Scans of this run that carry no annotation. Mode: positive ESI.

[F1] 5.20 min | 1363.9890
244.165 100
268.164 98
226.120 87
1171.611 80
138.056 78
86.097 74
211.143 69
682.367 65
340.165 63
168.064 61
367.236 60
204.088 59
584.817 56
473.237 55
1334.689 54
1172.621 53
480.316 53
459.304 51
566.330 48
437.219 48
169.097 47
245.126 47
584.312 43
465.219 43
167.083 43
282.180 43
129.106 42
738.906 41

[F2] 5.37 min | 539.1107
539.110 100
480.096 16
481.105 10
424.087 8
483.089 7
425.078 6
450.086 6
482.091 6
453.081 6
394.094 6
451.088 6
411.089 5
346.936 5
102.090 5
281.038 5
465.104 5
484.090 5
204.082 4
366.106 4
391.148 4
219.022 4
243.149 4
396.113 4
422.089 4
452.081 4
46.943 4
339.098 4
511.092 4

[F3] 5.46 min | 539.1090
539.110 100
480.103 20
450.086 12
509.104 11
482.098 9
481.096 8
428.105 8
464.094 7
537.084 7
422.081 7
536.897 6
405.086 6
452.098 6
122.980 6
475.189 6
453.066 6
136.928 6
386.055 6
394.896 6
330.879 6
341.985 6
424.096 6
537.135 6
494.076 5
168.070 5
468.397 5
287.053 5
374.065 5

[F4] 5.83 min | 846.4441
119.086 100
415.211 60
135.080 38
437.193 22
416.214 21
281.139 20
120.088 15
147.066 11
136.084 7
129.055 6
282.142 5
111.043 4
417.224 4
133.064 3
432.237 3
127.038 3
87.042 3
97.028 2
148.068 2
107.085 2
151.075 2

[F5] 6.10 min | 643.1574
333.204 100
643.161 91
570.132 53
584.146 49
217.117 43
335.221 34
473.211 32
615.158 27
585.156 25
334.211 25
628.137 24
265.134 22
293.210 21
331.187 19
245.116 19
333.052 18
423.245 18
394.016 17
571.873 16
330.887 16
583.143 16
325.808 15
229.109 15
59.077 14
90.979 14
497.097 14
602.026 14
295.117 14

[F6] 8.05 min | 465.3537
465.354 100
353.229 18
171.139 8
184.889 5
313.173 5
275.240 4
133.978 4
184.988 4
279.175 4
166.998 4
225.041 4
267.784 4
341.206 4
169.031 4
353.285 4
203.024 3
396.205 3
143.935 3
188.099 3
214.140 3
328.810 3
137.095 3
407.118 3
213.163 3
255.074 3
354.233 3
463.330 3
319.264 3

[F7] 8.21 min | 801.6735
184.074 100
185.076 11
86.096 10
283.265 10
126.008 9
98.981 9
253.100 8
158.967 8
354.725 7
177.116 7
253.907 7
127.005 7
231.038 6
133.087 6
322.240 6
702.083 6
296.840 6
164.898 6
186.087 6
693.068 6
740.741 5
609.457 5
250.923 5
184.952 5
693.596 5
134.093 5
475.215 5
663.979 5

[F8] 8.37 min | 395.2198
174.991 100
189.006 87
158.996 51
170.995 43
173.012 42
142.998 41
131.000 36
116.973 35
176.986 34
172.991 32
157.016 31
331.176 29
191.017 26
167.036 25
203.023 24
199.025 22
185.011 21
177.003 21
181.051 21
184.986 19
178.998 19
349.190 19
191.001 18
183.047 18
195.067 17
153.021 16
156.981 16
145.016 16

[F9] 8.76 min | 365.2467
149.025 100
184.076 77
117.958 73
155.046 69
134.103 68
179.118 62
184.892 62
123.116 61
347.097 61
121.123 60
348.098 59
123.045 58
243.933 58
191.089 55
203.187 55
151.163 54
175.153 54
363.262 54
138.999 50
175.997 50
174.093 50
192.146 50
301.128 50
291.123 49
319.298 49
226.952 48
150.026 47
241.081 46

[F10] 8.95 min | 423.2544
174.991 100
189.007 83
170.997 67
158.997 48
359.209 44
267.092 38
191.007 37
131.000 36
185.013 35
156.982 32
176.986 28
377.217 28
143.000 28
140.002 27
181.054 27
184.988 26
199.031 26
172.996 25
183.049 24
187.008 23
183.028 22
145.019 21
341.202 21
160.992 21
199.000 21
243.073 21
284.135 20
378.223 19

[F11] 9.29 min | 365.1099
365.110 100
305.086 16
184.890 16
173.013 15
79.055 13
204.235 12
95.088 12
181.082 11
229.157 11
137.130 10
143.082 10
320.883 10
99.081 10
133.100 9
363.321 9
109.066 9
154.096 9
158.968 9
109.108 9
218.866 8
348.107 8
169.022 8
123.125 8
229.127 8
107.088 8
198.952 8
179.185 7
187.110 7

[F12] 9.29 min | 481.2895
481.292 100
365.120 18
95.085 14
237.056 14
265.186 14
369.225 14
390.207 13
405.252 13
284.825 13
212.114 13
210.164 13
206.015 12
181.160 12
186.108 12
242.892 12
123.123 12
105.069 11
238.065 11
350.236 11
461.318 11
158.969 11
213.053 11
472.007 11
147.117 11
269.891 11
184.892 10
200.233 10
251.121 10

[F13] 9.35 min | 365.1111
365.110 100
184.890 14
85.030 11
109.103 10
158.808 10
158.964 10
106.037 10
347.091 9
287.811 9
149.823 9
224.067 8
263.128 8
303.235 8
123.092 8
287.106 8
175.148 8
252.879 8
363.337 8
277.120 7
363.288 7
162.951 7
328.239 7
264.264 7
203.053 7
249.109 7
263.206 7
174.993 7
297.108 7

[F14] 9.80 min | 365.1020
365.102 100
203.049 13
347.092 10
363.191 9
184.887 8
131.082 7
202.899 7
101.055 6
224.100 6
250.162 6
149.068 6
195.155 6
147.114 6
320.074 6
123.118 6
113.058 6
175.112 6
305.150 6
306.167 5
305.079 5
200.158 5
345.150 5
90.980 5
133.117 5
211.088 5
339.168 5
329.313 5
153.065 5

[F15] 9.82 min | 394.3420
394.342 100
134.095 28
322.248 8
323.254 7
135.097 4
174.987 1
282.221 1
283.218 1
324.254 1
103.033 1
148.111 1
355.316 1
339.845 1
262.155 1
182.915 1
251.168 1
319.309 1
111.044 1
156.980 1
158.076 1
158.121 1
336.712 1
108.079 1
112.927 1
307.162 1
205.146 1
348.336 1
147.118 1

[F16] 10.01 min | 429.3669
165.089 100
177.088 31
191.106 17
427.293 15
149.094 15
303.228 14
135.079 14
163.110 13
189.124 12
107.085 12
179.101 12
158.964 11
151.080 11
429.362 11
175.070 10
135.127 10
166.098 10
201.122 10
365.101 10
205.122 9
162.102 9
263.234 8
233.148 8
162.075 8
90.975 7
387.348 7
109.099 7
187.016 7

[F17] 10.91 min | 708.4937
607.376 100
551.315 98
495.254 84
552.320 53
663.439 48
608.380 44
664.440 36
496.259 27
439.192 23
665.445 11
609.378 9
553.321 9
440.197 8
663.519 6
497.266 5
607.470 4
383.132 4
291.231 4
363.160 3
706.455 3
610.383 3
230.101 3
441.207 3
439.268 2
161.087 2
552.752 2
165.089 2
527.709 2

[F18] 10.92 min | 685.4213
685.422 100
496.260 3
609.380 2
497.261 2
553.326 1
665.445 1
552.322 1
610.385 1
117.087 1
554.321 1
683.500 1
498.263 1
175.129 1
608.377 1
440.192 1
495.267 1
439.200 1

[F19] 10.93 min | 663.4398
495.254 100
551.316 60
439.196 40
496.259 38
552.315 30
607.377 29
663.436 13
608.380 10
383.134 9
440.203 8
363.166 6
497.264 5
327.064 5
163.107 5
551.412 5
553.324 4
488.580 4
533.314 3
249.137 3
120.986 3
293.055 3
297.259 3
311.158 3
212.086 3
251.809 3
248.214 3
328.069 3
492.269 3

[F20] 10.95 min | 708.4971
495.255 100
551.317 84
607.378 75
663.439 69
664.444 40
608.381 38
552.320 35
496.258 29
439.193 24
665.448 15
609.384 9
440.197 8
497.260 7
383.129 7
553.327 6
663.570 3
708.495 3
291.233 2
666.449 2
607.520 2

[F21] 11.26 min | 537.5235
282.273 100
535.310 20
283.277 14
300.296 8
281.286 7
162.997 7
149.134 7
284.283 6
272.267 6
135.005 6
355.264 6
239.227 6
257.105 6
299.294 6
283.939 5
363.248 5
297.043 5
288.155 5
225.105 5
446.199 5
480.289 5
287.888 5
206.059 5
322.957 5
499.311 5
267.090 4
275.940 4
534.328 4

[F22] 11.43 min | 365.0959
365.095 100
158.962 17
184.885 17
85.097 15
320.204 14
212.091 13
272.174 13
305.075 12
252.120 12
340.969 12
209.068 11
251.121 11
278.935 10
209.088 10
90.977 10
195.057 10
181.097 9
203.044 9
191.077 9
220.992 9
229.103 9
231.051 8
236.090 8
151.138 8
363.240 8
321.219 8
230.890 8
255.125 8

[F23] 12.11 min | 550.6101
550.610 100
548.345 13
268.119 13
298.358 12
248.168 11
213.122 11
380.979 11
414.118 10
249.102 10
199.067 10
348.980 9
202.054 9
348.115 9
425.227 9
516.604 9
339.168 8
161.011 8
547.444 8
548.268 8
393.847 8
152.065 8
243.080 8
521.359 8
481.296 8
248.998 7
195.171 7
213.003 7
113.068 7

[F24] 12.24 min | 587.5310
587.529 100
137.050 9
90.975 6
245.096 6
502.983 6
471.271 6
258.987 5
148.976 5
316.174 5
129.066 5
237.099 5
241.049 5
384.300 5
525.689 5
583.152 4
133.019 4
227.055 4
447.329 4
348.246 4
249.918 4
365.102 4
319.137 4
261.208 4
282.966 4
452.978 4
584.506 4
195.099 3
276.018 3

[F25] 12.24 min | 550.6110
550.611 100
444.032 12
107.964 11
413.245 11
180.073 10
305.136 10
251.117 10
507.276 10
315.180 9
365.099 9
547.328 9
362.174 9
190.103 9
198.994 9
90.975 9
311.141 8
317.166 8
369.260 8
493.271 8
503.326 8
507.500 8
244.014 8
317.233 8
413.112 8
299.330 8
454.168 8
154.026 7
271.079 7

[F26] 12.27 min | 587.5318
587.532 100
290.974 5
315.183 5
118.965 5
248.090 5
129.050 4
408.680 4
181.951 4
335.321 4
123.113 4
366.321 4
180.100 4
541.378 4
261.090 4
287.152 4
366.116 4
440.108 4
107.970 4
247.086 4
365.093 4
170.087 3
585.514 3
378.249 3
227.025 3
312.929 3
527.414 3
275.130 3
327.185 3

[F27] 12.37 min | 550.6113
550.612 100
111.038 8
298.351 8
194.955 7
263.198 7
297.247 6
145.081 6
195.107 6
385.224 6
194.079 6
205.097 6
299.111 6
172.095 5
186.125 5
343.221 5
177.006 5
301.163 5
303.043 5
423.234 5
162.097 5
200.951 4
296.117 4
249.080 4
271.997 4
503.246 4
548.260 4
251.117 4
289.204 4

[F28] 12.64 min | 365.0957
365.095 100
158.962 20
90.976 18
307.112 14
184.880 13
95.083 12
321.179 12
195.060 12
267.059 11
331.311 11
113.056 11
162.053 11
121.060 11
228.952 10
290.937 10
305.091 10
177.125 10
325.214 10
117.037 10
162.995 10
347.082 9
177.000 9
199.031 9
148.113 9
317.227 9
323.188 9
226.950 9
135.019 9

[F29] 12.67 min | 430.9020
365.097 100
158.961 32
366.098 19
292.111 13
185.042 13
316.179 13
226.947 12
158.076 12
90.973 12
147.005 12
210.023 11
153.058 11
428.291 11
342.306 10
212.870 10
211.093 10
345.203 10
363.085 10
263.130 9
296.154 9
213.009 9
293.196 9
372.108 8
377.133 8
135.083 8
372.223 8
428.320 8
177.021 8

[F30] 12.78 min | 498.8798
365.092 100
158.959 19
90.973 17
97.062 13
237.115 12
364.115 11
366.094 11
213.002 10
275.006 10
177.007 10
87.041 10
220.978 9
457.260 9
237.091 9
294.928 9
415.236 9
357.165 8
241.019 8
267.034 8
128.952 8
457.155 8
155.062 8
331.117 8
382.386 8
196.106 8
223.158 8
177.081 7
245.057 7

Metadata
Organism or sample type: Homo sapiens
Mass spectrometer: maXis
This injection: material: breast milk; method: RPLC positive mode, maXis impact HD
Title: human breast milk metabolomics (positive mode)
